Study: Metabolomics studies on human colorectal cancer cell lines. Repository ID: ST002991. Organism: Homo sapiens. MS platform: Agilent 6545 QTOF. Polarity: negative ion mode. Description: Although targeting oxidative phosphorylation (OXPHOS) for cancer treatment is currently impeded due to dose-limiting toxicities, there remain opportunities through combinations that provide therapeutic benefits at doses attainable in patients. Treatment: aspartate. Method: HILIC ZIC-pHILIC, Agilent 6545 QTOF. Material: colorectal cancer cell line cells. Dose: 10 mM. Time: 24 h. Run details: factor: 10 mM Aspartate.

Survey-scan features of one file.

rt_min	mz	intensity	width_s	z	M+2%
25.79	411.112	1.9e3	6	-	-
25.81	78.978	2.1e3	21	-	-
25.81	376.858	2.1e3	40	-	-
25.85	257.925	2.0e3	43	-	-
25.86	178.908	2.0e3	13	-	-
25.87	232.928	6.7e3	3	-	-
25.87	436.109	4.0e3	7	-	-
25.91	418.098	2.9e3	14	-	-
25.92	233.021	2.7e3	7	-	-
25.93	249.994	4.7e3	75	-	-
25.93	197.958	2.9e3	18	-	-
25.94	208.042	3.1e3	78	-	-
25.95	198.968	7.0e3	19	-	-
25.95	652.084	2.0e3	41	-	-
25.95	467.893	1.9e3	32	-	-
25.96	273.885	3.5e3	22	-	-
25.96	335.036	2.2e3	11	-	-
25.96	197.973	2.1e3	18	-	-
25.99	486.900	8.3e3	6	-	-
25.99	78.968	3.4e3	91	-	-
25.99	224.019	2.1e3	31	-	-
26.01	330.923	5.0e3	111	-	-
26.01	603.986	2.0e3	20	-	-
26.03	121.043	2.6e3	124	-	-
26.03	330.943	2.6e3	18	-	-
26.04	198.959	9.2e3	16	-	-
26.05	957.968	3.0e3	296	-	-
26.05	390.912	2.9e3	13	-	-
26.06	251.050	2.0e3	22	-	-
26.08	174.956	2.9e3	20	-	-
26.08	314.888	2.2e3	18	-	-
26.09	268.012	2.8e3	8	-	-
26.11	196.907	4.1e3	11	-	-
26.11	589.878	2.1e3	24	-	-
26.12	418.099	2.6e3	5	-	-
26.12	314.885	2.4e3	90	-	-
26.13	274.893	7.1e3	193	-	-
26.13	232.942	4.3e3	5	1	-
26.14	509.877	2.9e3	99	-	-
26.15	436.109	4.7e3	4	-	-
26.15	492.863	3.0e3	122	-	-
26.15	432.897	2.6e3	99	-	-
26.17	344.062	3.4e3	39	-	-
26.19	468.890	1.9e3	3	-	-
26.22	511.875	3.4e3	105	-	-
26.23	326.035	2.9e3	5	-	-
26.23	257.927	2.2e3	11	-	-
26.25	273.883	3.0e3	6	-	-
26.25	173.104	2.6e3	18	-	-
26.25	376.861	2.1e3	7	-	-
26.26	156.945	2.4e3	7	-	-
26.28	196.909	3.0e3	33	-	-
26.28	251.048	2.0e3	24	-	-
26.28	197.973	1.9e3	6	-	-
26.29	303.543	2.0e3	18	-	-
26.29	352.871	2.0e3	25	-	-
26.31	603.984	2.1e3	8	-	-
26.32	174.955	3.2e3	27	-	-
26.34	641.832	2.2e3	28	-	-
26.35	589.851	4.7e3	108	-	-
26.35	329.945	2.7e3	24	-	-
26.37	330.944	2.2e3	14	-	-
26.37	224.020	2.0e3	35	-	-
26.38	389.891	6.6e3	146	-	-
26.38	147.028	2.6e3	139	-	-
26.38	807.988	2.2e3	11	-	-
26.39	198.968	6.9e3	16	-	-
26.39	412.090	2.5e3	24	-	-
26.39	467.892	2.3e3	20	-	-
26.40	666.857	2.7e3	3	-	-
26.40	648.817	2.7e3	107	1	38
26.40	606.861	2.2e3	89	-	-
26.40	642.831	2.2e3	47	-	-
26.41	165.019	5.3e3	138	-	-
26.43	510.875	9.2e3	129	-	-
26.43	96.960	8.5e3	108	-	-
26.43	451.082	2.2e3	5	-	-
26.43	257.925	2.1e3	47	-	-
26.44	666.829	5.2e3	111	-	-
26.44	411.112	4.9e3	6	-	-
26.44	344.062	3.4e3	7	-	-
26.44	197.961	3.0e3	9	-	-
26.47	233.924	2.2e3	18	-	-
26.48	242.980	2.0e3	11	-	-
26.50	418.098	2.5e3	6	-	-
26.52	198.968	6.7e3	3	-	-
26.52	468.866	3.9e3	68	-	-
26.52	329.945	2.4e3	5	-	-
26.52	468.890	2.3e3	18	-	-
26.53	232.942	5.0e3	9	-	-
26.53	570.842	3.9e3	101	-	-
26.53	469.943	2.4e3	227	-	-
26.53	467.893	2.3e3	18	-	-
26.54	252.998	8.1e3	131	-	-
26.55	587.855	3.2e3	108	-	-
26.55	330.942	1.9e3	6	-	-
26.56	640.860	3.2e3	13	-	-
26.56	544.871	2.9e3	27	-	-
26.57	589.878	2.2e3	16	-	-
26.57	668.826	2.1e3	99	-	-
26.57	652.084	1.9e3	43	-	-
26.58	251.030	3.4e3	58	-	-
26.58	274.912	3.2e3	3	-	-
26.59	413.103	2.1e3	6	-	-
26.61	232.929	8.9e3	4	-	-
26.61	590.851	3.7e3	108	-	-
26.61	336.919	2.3e3	25	-	-
26.62	565.853	2.7e3	116	-	-
26.63	189.046	1.9e3	10	-	-
26.64	566.849	2.0e3	101	-	-
26.65	426.101	2.5e3	8	-	-
26.67	198.955	9.1e3	9	-	-
26.67	198.969	6.0e3	6	-	-
26.68	156.945	2.5e3	30	-	-
26.68	512.873	2.4e3	107	-	-
26.70	436.109	5.3e3	5	-	-
26.70	807.989	2.1e3	135	-	-
26.71	487.878	5.5e3	130	-	-
26.71	451.077	2.5e3	79	-	-
26.72	232.942	6.1e3	12	-	-
26.72	411.112	4.7e3	5	-	-
26.72	174.958	3.0e3	16	-	-
26.72	326.051	2.6e3	25	-	-
26.73	240.142	2.4e3	51	-	-
26.74	390.890	5.5e3	126	-	-
26.74	335.042	3.5e3	27	-	-
26.76	235.007	2.2e3	44	-	-
26.77	242.979	2.0e3	22	-	-
26.79	344.062	3.7e3	23	-	-
26.79	693.969	2.0e3	128	-	-
26.79	426.583	1.9e3	7	-	-
26.80	196.905	2.4e3	8	-	-
26.82	336.919	2.5e3	8	-	-
26.85	334.544	2.9e3	48	-	-
26.85	306.076	2.6e3	72	-	-
26.88	197.958	3.5e3	56	-	-
26.88	451.077	2.5e3	80	-	-
26.89	198.969	6.8e3	47	-	-
26.89	232.942	5.8e3	10	-	-
26.89	272.901	3.0e3	7	-	-
26.89	391.092	2.6e3	63	-	-
26.89	426.099	2.3e3	9	-	-
26.89	196.911	2.0e3	5	-	-
26.90	274.912	2.9e3	9	-	-
26.93	273.885	2.1e3	23	-	-
26.93	242.102	2.1e3	28	-	-
26.93	652.082	2.0e3	40	1	-
26.94	589.878	2.5e3	14	-	-
26.94	545.844	2.1e3	108	-	-
26.96	390.912	2.8e3	27	-	-
26.99	347.125	2.0e3	39	-	-
27.00	268.993	2.0e3	53	-	-
27.01	413.100	2.5e3	27	-	-
27.02	467.868	4.6e3	125	-	-
27.03	165.036	3.5e3	131	-	-
27.03	467.890	2.3e3	12	-	-
27.05	250.966	2.2e3	43	-	-
27.06	325.538	2.4e3	12	-	-
27.06	189.046	2.3e3	19	-	-
27.07	208.042	3.8e3	116	-	-
27.08	121.029	4.3e3	114	-	-
27.08	344.062	3.5e3	10	-	-
27.09	418.098	2.8e3	5	-	-
27.10	238.146	3.2e3	26	-	-
27.11	344.041	7.0e3	138	-	-
27.11	268.009	3.1e3	142	-	-
27.14	410.900	4.2e3	172	-	-
27.15	232.943	6.8e3	9	-	-
27.16	436.109	6.3e3	16	-	-
27.16	326.031	3.8e3	34	-	-
27.17	544.844	5.8e3	109	-	-
27.17	272.903	3.4e3	16	-	-
27.17	352.871	2.4e3	47	-	-
27.17	412.113	2.3e3	9	-	-
27.18	326.049	2.1e3	7	-	-
27.19	667.828	2.2e3	111	-	-
27.20	417.575	1.9e3	18	-	-
27.21	391.092	3.5e3	61	1	-
27.21	342.024	2.8e3	144	-	-
27.21	234.922	2.2e3	20	-	-
27.21	139.999	2.1e3	39	-	-
27.21	347.125	2.0e3	18	-	-
27.23	257.923	2.1e3	11	-	-
27.24	249.994	3.3e3	61	-	-
27.24	488.876	3.2e3	126	-	-
27.25	344.061	3.8e3	11	-	-
27.26	544.871	3.1e3	27	-	-
27.27	293.901	2.0e3	61	-	-
27.28	467.891	2.3e3	9	-	-
27.28	251.049	2.1e3	12	-	-
27.30	196.905	2.4e3	9	-	-
27.34	640.832	7.1e3	112	1	-
27.34	326.030	3.9e3	8	-	-
27.34	336.919	3.0e3	25	-	-
27.34	325.046	2.4e3	14	-	-
27.34	350.859	2.1e3	16	-	-
27.35	564.855	9.1e3	120	-	-
27.35	466.892	7.4e3	62	-	-
27.35	164.051	5.7e3	170	-	-
27.35	197.975	2.4e3	9	-	-
27.37	335.900	2.0e3	28	-	-
27.39	588.879	5.0e3	6	-	-
27.39	412.114	2.8e3	3	-	-
27.41	174.970	2.6e3	9	-	-
27.41	312.549	2.4e3	57	-	-
27.41	303.544	2.2e3	42	-	-
27.42	347.103	3.5e3	118	-	-
27.42	272.901	3.0e3	18	-	-
27.42	544.869	2.9e3	20	-	-
27.43	546.842	2.3e3	45	-	-
27.43	376.029	2.0e3	87	-	-
27.44	274.912	3.2e3	10	-	-
27.45	563.856	9.3e3	117	-	-
27.45	253.018	9.2e3	160	-	-
27.46	208.025	7.0e3	156	-	-
27.46	468.867	4.1e3	49	-	-
27.46	240.142	3.2e3	32	-	-
27.46	188.998	2.1e3	35	-	-
27.50	370.881	3.8e3	132	-	-
27.51	467.892	2.3e3	14	-	-
27.52	426.078	4.2e3	99	-	-
27.52	956.971	2.3e3	136	-	-
27.54	347.125	2.2e3	16	-	-
27.54	199.957	2.0e3	5	-	-
27.55	334.565	2.3e3	31	-	-
27.56	434.098	6.4e3	111	-	-
27.56	251.031	4.1e3	49	-	-
27.56	189.045	2.3e3	5	-	-
27.56	311.911	1.9e3	20	-	-
27.58	390.911	2.3e3	9	-	-
27.58	78.978	2.0e3	63	-	-
27.59	412.112	2.9e3	10	-	-
27.59	642.830	2.6e3	72	-	-
27.59	334.859	2.6e3	115	-	-
27.60	329.091	2.9e3	117	-	-
27.61	426.579	2.7e3	72	-	-
27.62	417.573	2.1e3	32	-	-
27.62	306.095	2.0e3	5	-	-
27.62	718.808	2.0e3	53	-	-
27.63	196.904	2.9e3	11	-	-
27.63	325.539	2.8e3	30	-	-
27.63	224.020	2.7e3	65	-	-
27.64	389.913	3.1e3	9	-	-
27.64	303.544	2.4e3	32	-	-
27.65	396.887	2.2e3	17	-	-
27.65	254.018	2.0e3	60	-	-
27.67	437.088	3.1e3	98	-	-
27.67	345.044	1.9e3	42	-	-
27.68	466.892	6.1e3	20	-	-
27.68	418.097	3.1e3	10	-	-
27.68	240.160	2.8e3	32	-	-
27.68	373.082	2.8e3	174	-	-
27.69	362.056	2.3e3	39	-	-
27.69	156.960	2.2e3	5	-	-
27.71	196.908	2.8e3	4	-	-
27.71	304.043	2.0e3	23	-	-
27.72	426.099	2.9e3	8	2	-
27.74	336.918	3.8e3	36	-	-
27.74	234.942	2.1e3	6	-	-
27.74	373.104	1.9e3	63	-	-
27.76	306.075	3.8e3	72	-	-
27.76	344.062	3.5e3	13	-	-
27.76	474.841	3.2e3	48	-	-
27.76	325.046	2.3e3	22	-	-
27.76	235.007	2.1e3	37	-	-
27.77	197.973	2.1e3	14	-	-
27.78	334.543	4.2e3	65	-	-
27.78	334.564	2.8e3	20	-	-
27.79	233.038	3.7e3	65	-	-
27.79	412.113	3.5e3	8	-	-
27.79	544.871	2.1e3	5	-	-
27.80	335.041	3.8e3	75	-	-
27.81	268.012	2.2e3	7	-	-
27.82	418.098	3.2e3	11	-	-
27.82	156.960	2.9e3	5	-	-
27.82	303.542	2.3e3	17	-	-
27.83	489.066	4.2e3	57	-	-
27.85	326.032	4.1e3	19	-	-
27.85	253.037	2.4e3	7	-	-
27.86	436.108	5.8e3	9	-	-
27.86	78.978	2.5e3	14	-	-
27.87	328.947	3.2e3	10	-	-
27.87	195.922	2.1e3	56	-	-
27.88	413.098	3.6e3	73	-	-
27.88	242.103	2.4e3	45	-	-
27.88	490.068	2.1e3	52	-	-
27.89	188.051	2.1e3	106	-	-
27.90	409.923	2.4e3	5	-	-
27.91	325.538	2.4e3	17	-	-
27.91	437.091	2.0e3	7	-	-
27.92	128.035	2.0e3	58	-	-
27.94	239.157	9.2e3	132	-	-
27.94	412.091	6.6e3	57	-	-
27.94	188.093	3.8e3	49	-	-
27.95	414.874	3.0e3	15	-	-
27.95	191.036	2.2e3	23	-	-
27.96	233.020	6.9e3	130	-	-
27.96	302.928	2.5e3	56	-	-
27.97	238.127	8.1e3	76	-	-
27.97	344.062	3.0e3	16	-	-
27.97	434.121	2.1e3	9	-	-
27.98	189.031	4.4e3	109	-	-
27.99	189.047	2.4e3	31	-	-
28.00	96.990	4.1e3	6	-	-
28.01	138.937	2.3e3	7	-	-
28.01	60.994	2.0e3	29	-	-
28.01	188.109	2.0e3	41	-	-
28.03	334.544	2.7e3	5	-	-
28.03	102.056	2.4e3	16	-	-
28.03	603.985	2.1e3	7	-	-
28.04	311.901	2.1e3	5	-	-
28.05	388.913	3.8e3	3	1	-
28.07	235.007	2.3e3	38	-	-
28.07	489.090	2.1e3	19	-	-
28.08	426.077	2.1e3	14	-	-
28.09	412.113	2.8e3	13	-	-
28.09	418.098	2.7e3	12	-	-
28.12	294.893	4.5e3	28	-	-
28.12	240.160	3.1e3	41	-	-
28.13	240.142	3.1e3	41	-	-
28.13	352.880	2.1e3	8	-	-
28.14	326.033	4.0e3	45	-	-
28.16	138.939	2.3e3	7	-	-
28.17	238.146	3.8e3	53	-	-
28.17	169.098	2.8e3	55	-	-
28.18	311.904	2.7e3	21	-	-
28.23	325.542	2.0e3	14	-	-
28.32	166.069	2.1e3	67	-	-
28.33	92.026	2.1e3	43	-	-
28.34	418.098	2.8e3	5	-	-
28.38	370.889	2.6e3	10	-	-
28.40	336.917	2.3e3	6	-	-
28.42	137.936	4.1e3	42	-	-
28.43	260.128	2.1e3	29	-	-
28.47	326.051	2.2e3	12	-	-
28.48	484.903	2.1e3	14	-	-
28.50	155.962	8.1e3	45	-	-
28.51	120.053	5.3e3	15	-	-
28.52	370.889	2.5e3	8	-	-
28.58	326.031	3.6e3	10	-	-
28.59	310.922	7.1e3	3	-	-
28.63	156.959	6.3e3	14	-	-
28.69	262.144	2.8e3	70	-	-
28.69	326.051	2.1e3	3	-	-
28.70	313.929	4.5e3	16	-	-
28.71	61.989	4.5e3	7	-	-
28.71	99.926	3.8e3	12	-	-
28.71	61.999	2.7e3	8	-	-
28.71	260.129	2.6e3	3	-	-
28.71	179.009	2.2e3	4	-	-
28.72	208.934	8.9e3	5	-	-
28.72	273.882	8.7e3	6	-	-
28.72	116.942	8.6e3	5	-	-
28.72	195.922	8.5e3	5	-	-
28.72	93.034	8.3e3	4	-	-
28.72	267.179	8.0e3	5	-	-
28.72	441.124	7.2e3	5	1	-
28.72	181.006	6.8e3	5	-	-
28.72	176.912	6.1e3	5	-	-
28.72	293.196	6.0e3	9	-	-
28.72	240.178	5.7e3	5	-	-
28.72	224.173	5.3e3	5	-	-
28.72	192.911	5.3e3	5	-	-
28.72	131.006	5.2e3	7	-	-
28.72	426.080	4.5e3	9	-	-
28.72	199.006	4.4e3	6	-	-
28.72	178.993	4.3e3	4	-	-
28.72	273.902	4.2e3	5	-	-
28.72	208.951	4.1e3	5	-	-
28.72	93.047	4.0e3	5	-	-
28.72	210.930	3.9e3	4	-	-
28.72	92.996	3.8e3	4	-	-
28.72	200.985	3.7e3	7	-	-
28.72	441.148	3.6e3	3	-	-
28.72	288.907	3.5e3	4	-	-
28.72	306.076	3.4e3	51	-	-
28.72	322.976	3.1e3	7	-	-
28.72	128.997	3.1e3	3	-	-
28.72	334.544	3.1e3	9	-	-
28.72	177.897	2.9e3	4	-	-
28.72	159.893	2.9e3	3	-	-
28.72	418.098	2.8e3	7	-	-
28.74	288.995	9.1e3	4	-	-
28.74	223.188	8.5e3	5	-	-
28.74	350.859	7.8e3	6	-	-
28.74	388.967	6.8e3	5	-	-
28.74	286.911	6.4e3	5	-	-
28.74	244.985	6.0e3	5	-	-
28.74	294.982	5.7e3	6	-	-
28.74	188.997	5.7e3	7	-	-
28.74	436.107	5.4e3	5	-	-
28.74	196.921	5.4e3	8	-	-
28.74	268.161	5.4e3	3	-	-
28.74	138.985	4.2e3	3	-	-
28.74	350.880	3.9e3	3	-	-
28.74	139.999	3.9e3	3	-	-
28.74	414.126	3.8e3	3	-	-
28.74	156.996	3.8e3	3	-	-
28.74	172.007	3.7e3	7	-	-
28.74	388.988	3.7e3	7	-	-
